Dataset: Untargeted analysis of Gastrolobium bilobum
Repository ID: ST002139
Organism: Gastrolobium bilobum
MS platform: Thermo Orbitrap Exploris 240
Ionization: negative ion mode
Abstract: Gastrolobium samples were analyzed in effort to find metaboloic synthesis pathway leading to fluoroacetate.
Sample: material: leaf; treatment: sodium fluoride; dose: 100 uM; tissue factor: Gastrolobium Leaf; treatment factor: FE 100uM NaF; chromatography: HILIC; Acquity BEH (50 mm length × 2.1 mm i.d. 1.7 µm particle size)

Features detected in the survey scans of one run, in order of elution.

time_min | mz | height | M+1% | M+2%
1.57 | 143.865 | 1.1e5 | - | -
1.57 | 226.801 | 8.1e4 | - | -
1.57 | 387.166 | 1.1e5 | - | -
1.57 | 335.061 | 9.8e4 | - | -
1.57 | 285.909 | 9.7e4 | - | -
1.57 | 68.996 | 8.9e4 | - | -
1.57 | 496.130 | 6.7e4 | - | -
1.57 | 330.069 | 6.4e4 | - | -
1.57 | 327.859 | 5.3e4 | - | -
1.57 | 267.073 | 6.1e5 | 13 | -
1.57 | 214.880 | 3.9e5 | - | -
1.57 | 469.111 | 8.3e4 | - | -
1.57 | 244.083 | 7.2e4 | - | -
1.57 | 352.051 | 5.3e4 | - | -
1.57 | 216.877 | 1.4e5 | - | -
1.57 | 479.141 | 7.2e4 | - | -
1.57 | 366.857 | 6.3e4 | - | -
1.57 | 238.858 | 5.9e4 | - | -
1.57 | 366.999 | 5.6e4 | - | -
1.57 | 471.109 | 5.5e4 | - | -
1.57 | 258.923 | 5.4e4 | - | -
1.58 | 180.900 | 3.3e5 | - | -
1.58 | 441.189 | 7.4e4 | - | -
1.58 | 118.993 | 2.4e5 | - | -
1.58 | 468.209 | 9.3e4 | - | -
1.58 | 231.944 | 7.3e4 | - | -
1.58 | 335.891 | 1.7e5 | - | -
1.58 | 451.218 | 1.4e5 | - | -
1.58 | 68.996 | 1.2e5 | - | -
1.58 | 123.902 | 1.2e5 | - | -
1.58 | 325.862 | 8.6e4 | - | -
1.58 | 337.843 | 7.7e4 | - | -
1.58 | 185.866 | 2.3e5 | - | -
1.58 | 161.009 | 1.5e5 | - | -
1.58 | 245.984 | 1.3e5 | - | -
1.58 | 431.120 | 8.5e4 | - | -
1.58 | 159.879 | 6.4e4 | - | -
1.58 | 388.841 | 5.4e4 | - | -
1.59 | 342.836 | 5.7e4 | - | -
1.59 | 472.834 | 5.1e4 | - | -
1.59 | 147.066 | 2.3e5 | - | -
1.59 | 196.894 | 5.6e4 | - | -
1.59 | 362.970 | 2.7e5 | - | -
1.59 | 275.078 | 8.1e4 | - | -
1.59 | 148.007 | 5.1e4 | - | -
1.59 | 273.075 | 1.6e5 | - | -
1.59 | 283.103 | 1.4e5 | - | -
1.59 | 429.213 | 1.2e5 | - | -
1.59 | 300.094 | 1.0e5 | - | -
1.59 | 563.161 | 8.2e4 | - | -
1.60 | 293.049 | 2.0e5 | - | -
1.60 | 389.182 | 1.6e5 | - | -
1.60 | 473.203 | 9.6e4 | - | -
1.60 | 411.106 | 6.0e4 | - | -
1.60 | 254.024 | 5.1e4 | - | -
1.60 | 89.024 | 4.3e5 | - | -
1.60 | 225.062 | 8.6e4 | - | -
1.60 | 215.973 | 7.1e4 | - | -
1.60 | 438.125 | 6.2e4 | - | -
1.60 | 326.830 | 5.1e4 | - | -
1.60 | 232.764 | 8.6e4 | - | -
1.60 | 421.135 | 6.9e4 | - | -
1.60 | 187.855 | 5.4e4 | - | -
1.60 | 242.052 | 5.1e5 | - | -
1.60 | 138.860 | 2.0e5 | - | -
1.60 | 224.804 | 1.3e5 | - | -
1.60 | 128.960 | 8.2e4 | - | -
1.60 | 188.888 | 5.9e4 | - | -
1.60 | 197.852 | 5.7e4 | - | -
1.60 | 262.976 | 5.6e4 | - | -
1.61 | 129.936 | 1.6e5 | - | -
1.61 | 311.114 | 9.9e4 | - | -
1.61 | 408.823 | 9.6e4 | - | -
1.61 | 378.140 | 5.2e4 | - | -
1.61 | 93.008 | 5.1e5 | - | -
1.61 | 143.952 | 1.1e5 | - | -
1.61 | 190.859 | 7.9e4 | - | -
1.61 | 228.088 | 7.3e4 | - | -
1.61 | 202.073 | 7.2e4 | - | -
1.61 | 316.874 | 6.7e4 | - | -
1.61 | 274.890 | 5.4e4 | - | -
1.61 | 266.090 | 7.3e4 | - | -
1.61 | 234.832 | 7.3e4 | - | -
1.61 | 126.905 | 6.7e4 | - | -
1.61 | 153.031 | 6.4e4 | - | -
1.61 | 125.023 | 5.1e4 | - | -
1.61 | 341.109 | 1.0e5 | - | -
1.61 | 112.015 | 6.2e4 | - | -
1.61 | 210.969 | 6.2e4 | - | -
1.61 | 394.891 | 5.9e4 | - | -
1.62 | 179.056 | 2.3e5 | - | -
1.62 | 214.057 | 2.0e5 | - | -
1.62 | 194.989 | 6.1e4 | - | -
1.62 | 151.061 | 3.0e5 | - | -
1.62 | 358.099 | 2.5e5 | - | -
1.62 | 265.054 | 1.6e5 | - | -
1.62 | 175.942 | 7.1e4 | - | -
1.62 | 180.973 | 5.7e4 | - | -
1.62 | 217.030 | 3.9e5 | - | -
1.62 | 326.903 | 1.4e5 | - | -
1.62 | 441.104 | 1.3e5 | - | -
1.62 | 185.947 | 1.2e5 | - | -
1.62 | 343.046 | 5.5e4 | - | -
1.62 | 197.067 | 4.1e5 | - | -
1.62 | 258.916 | 2.5e5 | - | -
1.62 | 496.131 | 2.4e5 | - | -
1.62 | 174.828 | 1.1e5 | - | -
1.62 | 397.114 | 1.1e5 | - | -
1.62 | 142.982 | 1.1e5 | - | -
1.62 | 168.989 | 7.1e4 | - | -
1.62 | 195.906 | 5.3e4 | - | -
1.63 | 170.833 | 3.9e5 | - | -
1.63 | 469.112 | 2.9e5 | 20 | 31
1.63 | 299.919 | 1.8e5 | - | -
1.63 | 269.055 | 1.8e5 | - | -
1.63 | 248.922 | 1.4e5 | - | -
1.63 | 479.141 | 1.4e5 | - | -
1.63 | 273.891 | 1.3e5 | - | -
1.63 | 483.128 | 1.3e5 | - | -
1.63 | 296.073 | 1.2e5 | - | -
1.63 | 267.953 | 8.8e4 | - | -
1.63 | 510.147 | 8.3e4 | - | -
1.63 | 189.940 | 7.6e4 | - | -
1.63 | 91.012 | 6.8e4 | - | -
1.63 | 240.871 | 5.9e4 | - | -
1.63 | 101.934 | 5.6e4 | - | -
1.63 | 139.004 | 5.2e4 | - | -
1.63 | 330.047 | 5.2e4 | - | -
1.63 | 144.923 | 4.5e5 | - | -
1.63 | 233.930 | 4.5e5 | - | -
1.63 | 194.906 | 2.9e5 | - | -
1.63 | 168.836 | 2.7e5 | - | -
1.63 | 188.942 | 1.9e5 | 22 | -
1.63 | 185.022 | 1.7e5 | - | -
1.63 | 493.156 | 1.1e5 | - | -
1.63 | 157.931 | 8.0e4 | - | -
1.63 | 156.067 | 7.9e4 | - | -
1.63 | 175.061 | 6.2e4 | - | -
1.63 | 217.036 | 5.9e4 | - | -
1.63 | 172.830 | 2.7e5 | - | -
1.63 | 318.980 | 8.9e4 | - | -
1.63 | 607.203 | 7.9e4 | - | -
1.63 | 226.989 | 5.5e4 | - | -
1.63 | 300.094 | 3.8e5 | - | -
1.63 | 68.996 | 1.3e5 | - | -
1.63 | 212.979 | 1.1e5 | - | -
1.63 | 223.909 | 8.7e4 | - | -
1.63 | 145.924 | 7.1e4 | - | -
1.63 | 255.927 | 6.3e4 | - | -
1.63 | 194.856 | 6.0e4 | - | -
1.64 | 283.104 | 6.0e5 | 18 | -
1.64 | 171.832 | 5.9e5 | - | -
1.64 | 170.871 | 4.9e5 | - | -
1.64 | 172.868 | 3.9e5 | - | -
1.64 | 126.881 | 1.7e5 | - | -
1.64 | 173.829 | 1.6e5 | - | -
1.64 | 91.010 | 1.2e5 | - | -
1.64 | 128.878 | 8.0e4 | - | -
1.64 | 471.188 | 7.9e4 | - | -
1.64 | 100.934 | 5.0e5 | - | -
1.64 | 165.837 | 1.4e5 | - | -
1.64 | 357.880 | 1.4e5 | - | -
1.64 | 177.903 | 1.3e5 | - | -
1.64 | 143.865 | 1.2e5 | - | -
1.64 | 359.878 | 1.1e5 | - | -
1.64 | 127.026 | 9.8e4 | - | -
1.64 | 102.957 | 9.6e4 | - | -
1.64 | 248.887 | 9.4e4 | - | -
1.64 | 321.904 | 8.7e4 | - | -
1.64 | 183.848 | 7.1e4 | - | -
1.64 | 317.830 | 4.4e5 | - | -
1.64 | 319.827 | 1.9e5 | - | -
1.64 | 192.900 | 1.1e5 | - | -
1.64 | 98.972 | 8.9e4 | - | -
1.64 | 196.877 | 8.7e4 | - | -
1.64 | 220.846 | 8.0e4 | - | -
1.64 | 190.888 | 6.3e4 | - | -
1.64 | 257.915 | 2.1e5 | - | -
1.64 | 265.886 | 2.0e5 | - | -
1.64 | 269.844 | 1.5e5 | - | -
1.64 | 144.977 | 1.3e5 | - | -
1.64 | 295.874 | 1.3e5 | - | -
1.64 | 234.851 | 1.3e5 | - | -
1.65 | 132.992 | 2.2e5 | - | -
1.65 | 442.658 | 1.6e5 | - | -
1.65 | 125.873 | 3.7e5 | - | -
1.65 | 438.664 | 3.4e5 | - | -
1.65 | 440.661 | 2.7e5 | - | -
1.65 | 218.965 | 2.2e5 | - | -
1.65 | 127.870 | 2.1e5 | - | -
1.65 | 165.844 | 1.6e5 | - | -
1.65 | 196.817 | 1.2e5 | - | -
1.65 | 189.869 | 1.2e5 | - | -
1.65 | 411.653 | 6.2e5 | - | -
1.65 | 183.835 | 4.7e5 | - | -
1.65 | 211.831 | 4.0e5 | - | -
1.65 | 413.650 | 3.7e5 | - | -
1.65 | 177.845 | 2.1e5 | - | -
1.65 | 221.903 | 5.6e5 | - | -
1.65 | 315.072 | 4.9e5 | - | -
